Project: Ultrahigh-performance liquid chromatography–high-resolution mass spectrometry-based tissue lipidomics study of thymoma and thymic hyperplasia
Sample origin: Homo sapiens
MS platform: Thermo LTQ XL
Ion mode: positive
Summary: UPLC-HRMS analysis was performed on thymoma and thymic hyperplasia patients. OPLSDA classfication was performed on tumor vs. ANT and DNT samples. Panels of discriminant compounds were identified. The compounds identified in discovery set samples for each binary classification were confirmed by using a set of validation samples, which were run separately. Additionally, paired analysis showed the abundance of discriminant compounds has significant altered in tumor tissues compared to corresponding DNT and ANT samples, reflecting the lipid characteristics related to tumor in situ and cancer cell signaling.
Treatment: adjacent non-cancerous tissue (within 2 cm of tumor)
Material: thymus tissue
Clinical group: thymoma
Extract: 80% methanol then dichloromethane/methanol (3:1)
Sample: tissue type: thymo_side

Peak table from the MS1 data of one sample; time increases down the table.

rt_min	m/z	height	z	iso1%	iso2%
10.43	167.154	3.4e3	-	-	-
10.45	796.604	4.8e3	1	42	-
10.47	146.173	4.6e3	-	-	-
10.49	586.538	4.6e3	1	49	-
10.50	771.633	3.9e3	-	-	-
10.50	768.573	3.5e3	1	47	-
10.52	550.626	5.2e3	-	-	-
10.54	816.571	4.7e3	-	-	-
10.58	113.107	7.0e4	1	6	-
10.60	132.101	7.1e4	-	-	-
10.60	662.569	1.4e4	1	36	8
10.60	102.125	4.9e3	-	-	-
10.60	198.646	3.1e3	-	-	-
10.60	822.633	2.9e3	1	75	-
10.62	634.538	8.2e3	1	35	-
10.64	198.644	2.7e3	-	-	-
10.66	502.290	5.0e3	-	-	-
10.68	734.566	9.3e3	1	53	-
10.68	754.572	7.4e3	1	48	-
10.68	551.629	2.9e3	-	-	-
10.69	660.554	2.0e4	1	32	-
10.69	613.557	7.0e3	-	-	-
10.69	194.117	4.8e3	-	-	-
10.71	796.619	5.0e4	1	42	10
10.71	784.583	4.0e4	1	43	5
10.71	688.585	3.1e4	1	44	10
10.71	584.522	5.5e3	1	44	-
10.71	151.061	4.6e3	-	-	-
10.73	113.107	7.0e4	-	-	-
10.75	612.553	1.8e4	-	-	-
10.75	196.764	5.6e3	-	-	-
10.77	686.568	7.4e3	-	-	-
10.79	524.537	2.9e3	-	-	-
10.81	794.566	1.2e4	1	47	11
10.81	196.765	5.4e3	-	-	-
10.82	714.600	1.5e4	1	41	12
10.84	596.581	5.0e3	-	-	-
10.84	687.572	3.4e3	-	-	-
10.86	196.768	5.3e3	-	-	-
10.90	770.567	4.3e4	1	33	8
